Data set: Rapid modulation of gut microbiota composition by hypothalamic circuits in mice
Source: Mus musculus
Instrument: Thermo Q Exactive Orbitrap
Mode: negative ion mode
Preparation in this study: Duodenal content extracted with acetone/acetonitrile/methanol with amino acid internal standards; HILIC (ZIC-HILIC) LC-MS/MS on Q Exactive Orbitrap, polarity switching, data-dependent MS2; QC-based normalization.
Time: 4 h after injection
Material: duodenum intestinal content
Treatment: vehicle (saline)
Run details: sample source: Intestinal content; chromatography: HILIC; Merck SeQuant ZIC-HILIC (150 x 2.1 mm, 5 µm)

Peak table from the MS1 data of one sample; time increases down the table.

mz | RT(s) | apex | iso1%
278.8571 | 1699 | 6.4e4 | -
129.0322 | 1699 | 3.5e4 | -
171.0673 | 1699 | 3.5e4 | -
62.0013 | 1699 | 3.2e4 | -
68.9958 | 1703 | 7.9e5 | -
170.0472 | 1703 | 2.6e4 | -
248.9219 | 1706 | 6.9e5 | -
92.0108 | 1706 | 7.9e4 | -
255.0294 | 1706 | 4.6e4 | -
147.9715 | 1706 | 4.4e4 | -
121.9527 | 1706 | 3.5e4 | -
182.9828 | 1709 | 3.0e5 | -
82.9466 | 1709 | 5.3e4 | -
204.9327 | 1709 | 4.2e4 | -
91.0146 | 1712 | 8.6e4 | -
192.0345 | 1712 | 6.6e4 | -
447.2752 | 1712 | 3.5e4 | -
178.9213 | 1712 | 3.3e4 | -
255.2330 | 1712 | 3.1e4 | -
187.8729 | 1712 | 2.9e4 | -
368.2811 | 1715 | 4.9e4 | -
173.0577 | 1715 | 3.5e4 | -
191.1085 | 1715 | 3.2e4 | -
157.8730 | 1715 | 2.8e4 | -
244.9858 | 1715 | 2.6e4 | -
249.9220 | 1719 | 7.7e4 | -
236.0053 | 1719 | 3.5e4 | -
216.8814 | 1722 | 1.1e5 | -
146.9733 | 1722 | 8.3e4 | -
307.8733 | 1722 | 3.6e4 | -
160.0628 | 1722 | 3.3e4 | -
183.8991 | 1722 | 3.0e4 | -
237.9505 | 1722 | 2.8e4 | -
134.0373 | 1722 | 2.7e4 | -
94.0123 | 1725 | 4.5e4 | -
271.2277 | 1725 | 4.4e4 | -
129.9377 | 1725 | 3.2e4 | -
144.9788 | 1725 | 3.0e4 | -
157.0129 | 1728 | 1.2e5 | -
146.9611 | 1728 | 8.6e4 | -
262.9375 | 1728 | 3.8e4 | -
156.0316 | 1728 | 2.5e4 | -
222.8963 | 1731 | 4.3e4 | -
112.0167 | 1731 | 4.1e4 | -
197.0232 | 1731 | 2.7e4 | -
183.0127 | 1731 | 2.6e4 | -
142.9829 | 1735 | 4.9e4 | -
91.0225 | 1735 | 4.2e4 | -
90.9858 | 1735 | 3.7e4 | -
127.0415 | 1735 | 2.9e4 | -
115.0415 | 1738 | 3.6e4 | -
193.8164 | 1738 | 2.8e4 | -
183.0053 | 1741 | 9.1e4 | -
137.0005 | 1741 | 5.0e4 | -
154.9294 | 1741 | 3.3e4 | -
165.8379 | 1741 | 3.3e4 | -
164.9952 | 1741 | 2.9e4 | -
68.9959 | 1744 | 9.1e5 | -
90.9815 | 1744 | 2.3e5 | -
227.1410 | 1744 | 2.5e4 | -
140.9874 | 1754 | 1.4e5 | -
201.8027 | 1754 | 6.2e4 | -
185.0575 | 1754 | 4.0e4 | -
172.9426 | 1754 | 3.6e4 | -
155.0111 | 1754 | 2.7e4 | -
124.9853 | 1757 | 4.5e5 | -
91.0276 | 1757 | 2.1e5 | -
112.9827 | 1757 | 7.5e4 | -
146.9611 | 1757 | 7.1e4 | -
121.0421 | 1757 | 3.7e4 | -
182.9814 | 1760 | 4.2e5 | -
90.9814 | 1760 | 2.1e5 | -
91.0286 | 1760 | 9.0e4 | -
202.9299 | 1760 | 4.1e4 | -
213.9117 | 1760 | 2.8e4 | -
183.0579 | 1763 | 4.7e4 | -
293.1768 | 1763 | 2.7e4 | -
228.0112 | 1767 | 2.5e4 | -
140.0115 | 1770 | 6.3e4 | -
90.9888 | 1770 | 4.0e4 | -
91.0219 | 1770 | 3.8e4 | -
247.9889 | 1770 | 3.6e4 | -
229.0164 | 1770 | 3.0e4 | -
226.0654 | 1770 | 2.6e4 | -
135.0520 | 1770 | 2.4e4 | -
146.9733 | 1779 | 6.9e4 | -
400.2791 | 1779 | 3.2e4 | -
201.8026 | 1783 | 3.1e4 | -
143.0725 | 1783 | 2.4e4 | -
514.2838 | 1783 | 2.4e4 | -
91.0018 | 1786 | 6.1e5 | -
112.9825 | 1786 | 6.3e4 | -
127.9406 | 1786 | 3.7e4 | -
99.9269 | 1786 | 2.7e4 | -
115.0414 | 1786 | 2.7e4 | -
177.0426 | 1786 | 2.5e4 | -
182.9829 | 1792 | 4.7e5 | -
135.9222 | 1795 | 4.5e5 | -
297.1135 | 1795 | 4.4e4 | -
251.8386 | 1795 | 3.5e4 | -
